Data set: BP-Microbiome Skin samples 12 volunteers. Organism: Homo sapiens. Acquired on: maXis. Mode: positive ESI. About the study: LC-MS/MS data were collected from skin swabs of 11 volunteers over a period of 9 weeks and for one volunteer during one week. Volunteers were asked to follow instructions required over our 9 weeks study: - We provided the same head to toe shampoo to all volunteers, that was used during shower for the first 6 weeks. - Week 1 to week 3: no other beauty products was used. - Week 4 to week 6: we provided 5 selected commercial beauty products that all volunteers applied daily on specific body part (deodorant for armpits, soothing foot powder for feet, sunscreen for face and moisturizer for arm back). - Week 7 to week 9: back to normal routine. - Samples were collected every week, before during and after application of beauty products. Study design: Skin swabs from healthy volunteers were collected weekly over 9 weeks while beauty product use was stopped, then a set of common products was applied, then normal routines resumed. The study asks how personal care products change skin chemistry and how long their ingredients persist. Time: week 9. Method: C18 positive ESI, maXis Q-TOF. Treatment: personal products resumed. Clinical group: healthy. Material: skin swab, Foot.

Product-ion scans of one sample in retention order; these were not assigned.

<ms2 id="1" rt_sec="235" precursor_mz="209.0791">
<mass>93.035 191.144 119.089 205.096 149.062 176.100 95.049 153.096 193.150 180.047</mass>
<height>100 93 92 90 83 80 73 65 60 18</height>
</ms2>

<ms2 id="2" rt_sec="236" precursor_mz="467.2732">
<mass>467.275 139.051 181.046 465.237 231.132 450.388 325.251 222.118 177.106 151.079 193.128 266.142 97.027 162.137 195.103 464.477 121.038 411.289 423.477 451.033 253.129 432.239 178.063 263.128 409.211 125.096 415.282 124.079 367.185 171.106 317.149 263.177 331.182 339.200 465.274 313.066</mass>
<height>100 34 27 26 21 21 21 20 19 19 19 19 17 17 17 17 16 16 15 15 15 15 15 15 15 14 14 14 14 14 14 14 14 14 14 13</height>
</ms2>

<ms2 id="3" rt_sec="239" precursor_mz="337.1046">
<mass>337.108 335.190 335.224 148.079 247.096 314.327 147.084 319.185 183.147 202.123 253.949 211.121 241.145 335.123 310.914 123.105 163.131 214.098 285.113 161.094 271.092 107.067 249.069 164.921 290.177 321.177 292.141 324.753 213.131 130.060 124.046 302.175</mass>
<height>100 68 52 45 40 39 38 38 35 34 33 33 33 33 32 32 30 30 29 28 27 27 24 23 23 22 21 21 21 20 11 9</height>
</ms2>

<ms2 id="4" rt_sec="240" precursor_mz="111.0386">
<mass>87.000 88.023 99.010</mass>
<height>100 91 79</height>
</ms2>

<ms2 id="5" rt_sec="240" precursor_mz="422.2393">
<mass>387.196 403.238 217.109 177.130 413.090 243.124 141.083 157.080 159.107 224.087 227.133 245.133 389.195 177.112 408.127 187.098 197.121 213.111 385.275 405.200 420.207 365.131 97.066 369.192 179.046 407.212 406.217 420.239 219.007 386.185 398.220 410.347 388.183 228.132 188.925 199.130</mass>
<height>100 78 65 64 61 56 53 53 51 50 50 50 50 47 47 46 46 46 45 45 44 42 41 41 40 40 39 39 38 38 38 38 37 36 34 34</height>
</ms2>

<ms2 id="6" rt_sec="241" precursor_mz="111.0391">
<mass>74.974</mass>
<height>100</height>
</ms2>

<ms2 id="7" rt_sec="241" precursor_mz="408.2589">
<mass>245.133 232.140 373.217 215.123 297.171 345.106 201.184 367.014 174.067 391.213 386.119 235.087 157.092 111.074 203.123 391.167 316.117 231.117 374.212 165.090 209.009 321.074 155.113 217.146 239.124 349.191 356.225 125.094 260.154 386.244 135.045 231.840 391.135 123.903 142.093 387.241</mass>
<height>100 91 76 73 73 73 67 67 66 64 63 60 57 56 56 56 54 53 53 50 50 50 49 49 49 49 49 47 47 46 44 44 44 43 43 42</height>
</ms2>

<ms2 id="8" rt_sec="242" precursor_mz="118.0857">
<mass>118.088 118.123 117.073</mass>
<height>100 27 19</height>
</ms2>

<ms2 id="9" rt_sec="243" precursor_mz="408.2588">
<mass>373.227 227.128 363.147 313.661 343.162 263.146 129.096 175.102 141.097 308.162 386.072 355.219 171.099 289.142 109.096 263.071 203.131 231.114 374.228 139.076 214.113 353.192 189.121 388.216 165.087 373.270 226.166 261.178 242.106 277.207 391.234 406.165 406.197 309.171 191.076 276.192</mass>
<height>100 87 63 61 61 60 57 55 48 48 48 47 46 45 44 43 42 42 42 40 40 40 39 39 38 36 36 36 33 33 33 33 33 33 32 32</height>
</ms2>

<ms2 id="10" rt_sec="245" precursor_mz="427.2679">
<mass>427.263 389.238 111.105 104.109 122.062 149.090 184.143 293.172 210.016 123.081 346.218 174.106 249.119 395.260 93.067 247.177 373.174 273.095 185.116 237.237 396.306 299.073 307.234 143.101 379.286 205.153 296.093 377.271 170.129 202.104 160.101 208.071 212.142 315.170 425.304 162.966</mass>
<height>100 33 27 25 23 22 21 21 21 20 20 20 20 20 19 19 19 18 18 18 17 17 17 17 17 16 16 16 15 15 15 15 15 15 15 14</height>
</ms2>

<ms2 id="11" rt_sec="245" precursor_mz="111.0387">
<mass>99.011 97.027 87.002 90.007</mass>
<height>100 81 43 40</height>
</ms2>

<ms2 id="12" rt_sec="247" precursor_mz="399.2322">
<mass>399.237 139.937 226.109 193.156 330.098 363.192 397.169 99.044 183.105 202.098 287.198 206.085 109.026 300.143 212.206 180.133 248.997 320.169 371.226 380.251 254.142 359.259 167.106 246.959 275.911 338.955 397.217 342.117 351.122 397.245 345.242 341.268 261.149 381.158 383.214 189.113</mass>
<height>100 45 41 41 40 40 39 39 39 38 38 36 35 34 34 33 32 32 32 32 30 30 30 30 30 30 30 28 28 28 27 26 26 26 26 25</height>
</ms2>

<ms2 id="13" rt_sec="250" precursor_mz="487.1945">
<mass>325.145 261.112 253.012 121.103 213.174 205.085 434.232 452.318 349.128 364.060 245.091 271.180 253.034 219.121 271.108 262.065 327.898 433.244 217.122 260.087 245.150 417.290 471.245 233.140 326.144 415.209 159.079 186.096 274.111 472.160 485.160 335.097 153.054 485.213 163.070 485.248</mass>
<height>100 63 53 52 52 48 48 48 46 46 46 46 45 44 43 42 40 40 39 39 38 38 38 37 37 37 36 35 35 35 35 33 32 32 31 31</height>
</ms2>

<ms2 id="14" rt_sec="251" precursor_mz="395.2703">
<mass>118.088 153.123 278.185 195.106 173.066 241.145 343.287 80.942 379.258 122.055 172.074 370.108 173.116 147.042 127.080 245.150 192.102 221.157 261.110 350.924 193.099 251.109 293.189 165.128 145.096 167.078 342.253 357.163 307.053 335.188 345.224 377.202 334.984 261.146 324.233 207.137</mass>
<height>100 40 38 36 28 27 26 26 25 24 24 24 24 24 23 23 22 21 21 21 20 20 20 20 19 17 17 17 16 16 16 16 15 14 11 8</height>
</ms2>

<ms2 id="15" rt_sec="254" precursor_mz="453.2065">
<mass>453.206 451.260 335.196 124.080 200.130 433.250 212.078 378.257 225.073 245.131 207.037 333.066 162.796 162.069 234.064 270.146 300.070 413.134 437.269 396.239 209.079 375.278 166.816 309.164 417.282 436.316 345.142 436.241 421.165 376.330 250.099 451.413 189.124 325.154 342.080</mass>
<height>100 48 29 29 25 24 22 22 21 21 20 19 19 18 18 18 18 18 17 17 17 16 16 16 16 15 14 14 14 14 13 13 11 8 5</height>
</ms2>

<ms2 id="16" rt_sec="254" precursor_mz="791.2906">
<mass>173.066 768.258 504.265 453.193 161.058 325.183 376.226 264.119 327.127 756.074 612.220 385.228 290.835 461.176 287.070 464.096 181.049 255.103 479.163 785.417 173.129 231.144 295.142 604.090 313.112 381.204 414.241 430.262 344.153 297.103 369.126 399.156 608.235 641.265 769.476 137.062</mass>
<height>100 82 75 70 62 60 60 57 57 57 55 54 53 52 51 51 50 50 50 50 49 49 49 49 47 47 47 47 46 45 45 45 45 45 45 44</height>
</ms2>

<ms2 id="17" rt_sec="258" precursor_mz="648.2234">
<mass>116.094 321.141 273.157 313.665 238.102 615.321 163.058 132.102 307.102 510.305 332.142 645.950 270.101 151.032 631.247 129.096 121.042 331.273 197.046 261.152 271.101 405.160 541.303 600.772 315.216 195.042 209.052 401.153 555.267 443.269 138.062 243.233 249.106 338.103 606.305</mass>
<height>100 100 99 99 97 97 96 93 93 91 90 90 84 82 82 81 78 78 76 76 76 76 76 76 73 72 70 70 70 67 66 66 66 66 66</height>
</ms2>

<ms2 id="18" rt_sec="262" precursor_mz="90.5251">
<mass>88.022 79.015</mass>
<height>100 67</height>
</ms2>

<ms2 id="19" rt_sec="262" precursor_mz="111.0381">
<mass>88.025 74.975 100.034 99.013 87.002 96.007 97.025</mass>
<height>100 97 86 83 82 50 19</height>
</ms2>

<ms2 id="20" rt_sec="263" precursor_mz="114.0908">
<mass>114.090 114.519</mass>
<height>100 7</height>
</ms2>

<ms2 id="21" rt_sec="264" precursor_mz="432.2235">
<mass>245.139 415.234 189.111 125.095 397.219 227.129 153.092 247.146 171.114 176.176 200.077 246.136 387.154 372.215 229.136 123.083 127.112 97.098 295.142 157.097 225.064 421.234 430.340 171.094 190.115 135.082 220.094 123.118 184.070 325.075 121.069 137.083 158.028 185.094 412.269 237.841</mass>
<height>100 77 45 39 34 33 23 21 20 20 18 18 18 18 17 17 17 16 16 16 16 15 15 15 15 15 15 15 14 14 13 13 13 13 13 13</height>
</ms2>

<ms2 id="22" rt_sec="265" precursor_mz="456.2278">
<mass>184.127 239.119 392.004 247.043 436.088 267.121 158.103 456.225 168.110 169.122 259.094 111.046 212.107 419.241 133.063 226.145 329.117 401.177 421.259 303.095 367.196 175.976 181.124 389.223 109.065 211.097 286.993 442.040 412.661 423.264 183.096 439.286 379.108 454.388 140.067 314.204</mass>
<height>100 88 88 80 76 71 66 66 64 64 64 62 62 62 58 58 56 56 56 54 53 52 52 52 51 51 51 51 49 48 47 47 46 46 45 45</height>
</ms2>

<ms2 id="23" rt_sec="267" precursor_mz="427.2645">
<mass>223.133 267.162 222.201 99.046 422.929 317.057 408.878 387.092 158.966 341.235 425.224 425.247 241.074 211.124 185.118 193.078 332.222 409.284 165.125 237.143 272.960 277.902 417.062 224.787 193.123 228.134 112.067 116.914 190.066 425.234 147.081 261.181 185.035 217.122 220.141 293.226</mass>
<height>100 82 64 63 58 55 55 54 51 51 51 51 50 49 48 48 48 47 47 47 45 45 44 43 42 42 41 41 41 41 41 40 39 39 39 39</height>
</ms2>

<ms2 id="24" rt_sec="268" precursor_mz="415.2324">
<mass>415.227 143.109 227.125 153.087 155.105 165.133 189.129 369.963 189.111 140.067 403.693 245.148 195.128 379.248 97.099 247.174 352.240 98.101 123.114 107.087 359.214 125.098 167.071 171.103 381.236 239.164 326.234 223.091 202.118 347.240 151.037 80.926 208.073 228.132 335.218 380.243</mass>
<height>100 93 73 51 47 46 40 40 35 35 35 34 33 33 32 32 31 30 30 30 30 29 28 28 28 27 27 25 25 24 23 23 23 23 23 22</height>
</ms2>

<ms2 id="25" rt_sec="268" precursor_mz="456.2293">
<mass>456.227 441.931 294.228 195.120 109.059 185.121 239.118 428.343 453.122 154.991 262.220 153.089 161.129 187.109 387.248 331.085 97.064 171.115 329.059 247.080 421.263 163.144 250.146 285.103 306.308 377.217 380.914 384.725 437.259 268.121 211.092 261.075 267.149 437.209 337.106 368.141</mass>
<height>100 25 21 21 21 21 20 20 19 19 19 18 18 17 17 17 17 17 17 17 17 16 16 16 16 15 15 15 15 15 14 14 14 13 13 13</height>
</ms2>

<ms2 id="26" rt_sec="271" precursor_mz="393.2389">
<mass>118.084 121.038 286.158 283.157 261.133 375.274 257.117 152.077 193.090 181.084 257.187 291.201 149.031 333.172 383.210 391.304 310.196 140.057 232.885 235.062 173.095 359.267 233.113 357.216 277.200 329.160 333.201 379.193 181.052 259.056 297.092 316.131 340.197 140.133 375.243 311.138</mass>
<height>100 100 88 76 72 72 69 68 68 67 63 63 61 59 59 59 57 56 56 56 55 55 53 53 45 44 44 41 40 40 40 24 21 20 20 19</height>
</ms2>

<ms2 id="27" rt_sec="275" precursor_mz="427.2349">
<mass>427.230 425.213 111.046 114.085 306.872 295.187 174.135 141.090 401.161 391.260 202.106 97.101 161.094 425.246 225.130 207.134 233.159 167.103 229.111 387.154 210.022 341.228 156.092 385.127 153.099 221.154 249.185 205.122 242.149 271.121 396.710 249.106 253.138 258.087 275.122 229.066</mass>
<height>100 52 41 39 38 37 37 35 35 34 34 33 33 28 28 27 27 27 26 26 26 26 25 25 24 24 24 23 23 23 23 22 22 22 21 20</height>
</ms2>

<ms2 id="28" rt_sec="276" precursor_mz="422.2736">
<mass>251.184 387.231 121.095 377.198 189.116 313.190 378.106 173.134 174.043 171.183 230.139 125.095 171.141 193.089 364.068 271.190 171.104 337.200 408.227 357.190 370.269 181.941 115.994 189.088 389.242 369.218 227.127 383.136 139.045 225.807 150.969 388.244 420.278 317.171 217.069 353.162</mass>
<height>100 100 97 89 88 85 85 84 81 78 77 74 74 74 70 69 68 68 68 66 66 64 61 61 61 59 57 54 53 53 51 51 50 49 46 46</height>
</ms2>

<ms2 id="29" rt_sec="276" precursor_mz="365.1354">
<mass>365.136 232.224 152.075 167.083 167.111 211.049 299.080 346.140 361.145 244.018 139.052 192.105 247.077 331.150 347.266 257.104 342.868 218.110 264.200 155.112 328.215 350.102 348.204 157.012</mass>
<height>100 50 49 46 46 44 41 40 39 39 35 35 34 34 34 33 33 32 29 28 28 28 25 5</height>
</ms2>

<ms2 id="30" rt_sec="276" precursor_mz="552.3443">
<mass>552.343 549.391 526.988 519.324 279.153 379.232 433.281 220.203 325.172 209.146 361.160 233.113 213.110 415.250 251.121 219.077 441.233 196.070 519.013 168.123 193.089 219.985 486.133 500.322 549.301 308.207 363.245 527.498 292.216 433.219 434.254 550.316 291.157 163.114 415.720 176.145</mass>
<height>100 56 49 45 43 43 43 41 40 39 39 38 38 38 37 36 36 36 36 35 34 34 34 34 34 32 32 32 31 31 31 31 30 29 29 29</height>
</ms2>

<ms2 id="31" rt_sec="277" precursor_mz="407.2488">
<mass>407.248 139.052 93.039 121.040 151.120 387.287 171.134 125.093 343.225 369.225 157.087 313.098 361.689 107.087 199.113 304.165 348.055 389.073 141.125 370.231 386.138 405.220 354.224 251.071 313.198 391.339 279.200 147.042 276.168 325.218 350.902 369.187 147.120 373.120 389.273 363.218</mass>
<height>100 59 58 54 54 53 52 50 50 49 47 45 45 44 43 43 42 42 42 42 41 40 37 36 36 36 35 35 35 33 33 33 31 31 31 29</height>
</ms2>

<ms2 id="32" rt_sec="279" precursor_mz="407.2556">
<mass>407.257 373.214 352.994 163.146 278.141 289.142 202.106 225.115 354.220 333.202 139.043 199.136 388.328 268.170 318.662 189.129 257.078 345.190 140.057 153.091 217.116 308.147 345.253 390.242 245.072 261.040 247.852 349.265 167.075 193.089 229.147 405.232 360.175 387.244 369.236 342.253</mass>
<height>100 65 55 46 44 44 44 44 44 42 39 39 37 37 36 35 35 35 34 34 34 34 34 31 30 30 29 29 28 27 27 27 25 25 25 24</height>
</ms2>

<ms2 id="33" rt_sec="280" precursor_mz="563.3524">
<mass>563.354 530.251 373.236 343.225 418.720 425.283 219.080 539.302 547.030 383.191 97.062 548.286 201.121 249.153 237.201 251.118 263.080 543.382 389.222 469.172 319.188 177.053 245.134 275.149 387.170 461.155 561.336 545.394 125.096 357.111 397.260 247.121 255.116 302.265 316.187 561.381</mass>
<height>100 65 64 62 57 54 52 51 51 50 49 49 46 46 45 44 44 44 43 43 42 41 41 41 41 41 41 40 39 39 39 38 37 37 37 37</height>
</ms2>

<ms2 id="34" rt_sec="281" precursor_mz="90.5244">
<mass>88.021 88.006 88.152 80.082 80.170</mass>
<height>100 34 19 9 7</height>
</ms2>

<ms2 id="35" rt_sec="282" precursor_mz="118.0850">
<mass>118.087 105.951 82.010</mass>
<height>100 22 12</height>
</ms2>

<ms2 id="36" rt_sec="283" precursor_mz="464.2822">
<mass>125.094 259.152 118.106 411.243 462.163 429.243 316.223 405.188 125.056 433.133 386.201 245.140 203.136 338.169 165.067 227.131 360.232 154.131 189.132 280.037 412.248 133.058 316.378 355.194 427.348 447.255 265.070 263.183 429.306 153.089 323.138 345.268 352.225 143.080 241.140 249.138</mass>
<height>100 94 89 87 83 79 76 73 72 72 69 66 63 63 62 62 62 57 57 56 55 54 54 54 54 54 53 52 52 51 51 51 51 49 49 49</height>
</ms2>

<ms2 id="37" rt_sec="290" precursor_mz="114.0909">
<mass>114.090 90.081</mass>
<height>100 14</height>
</ms2>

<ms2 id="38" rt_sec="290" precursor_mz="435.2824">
<mass>435.276 365.281 229.128 227.131 237.124 399.247 375.890 139.055 400.244 168.087 433.042 336.176 265.144 415.258 211.107 289.173 415.221 415.286 292.193 389.101 308.280 309.171 245.153 381.228 416.296 417.245 125.096 166.100 284.174 303.147 315.107 433.277 264.068 350.154 375.162 424.238</mass>
<height>100 63 49 46 44 44 42 39 34 33 32 32 31 31 30 30 30 30 28 28 28 27 27 27 27 27 26 26 26 26 26 26 26 26 26 25</height>
</ms2>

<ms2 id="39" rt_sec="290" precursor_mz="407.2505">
<mass>407.253 168.110 245.153 405.096 139.047 208.016 189.106 173.993 120.990 127.069 405.264 121.862 155.100 131.082 227.129 125.098 181.084 140.144 193.098 301.964 250.920 368.912 373.226 211.121 367.189 284.852 297.260 310.056 228.135 319.185 373.190 280.157 373.286 295.149 390.907 396.472</mass>
<height>100 46 39 39 35 35 34 33 32 32 32 31 31 29 29 29 28 28 26 26 26 25 25 25 25 24 23 23 22 22 22 21 21 19 12 12</height>
</ms2>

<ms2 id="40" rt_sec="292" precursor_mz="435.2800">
<mass>435.281 173.113 116.073 199.117 212.131 411.129 291.140 296.257 399.177 351.666 95.084 121.036 125.098 399.236 129.071 251.128 230.021 331.147 386.154 262.253 163.149 321.213 331.064 433.261 129.920 229.163 387.124 405.109 281.170 240.232 263.077 387.214 369.245 235.102 417.266 113.092</mass>
<height>100 38 33 33 29 27 26 25 25 25 25 25 24 23 23 23 22 22 22 21 20 20 20 19 19 19 19 19 18 17 17 17 17 16 16 16</height>
</ms2>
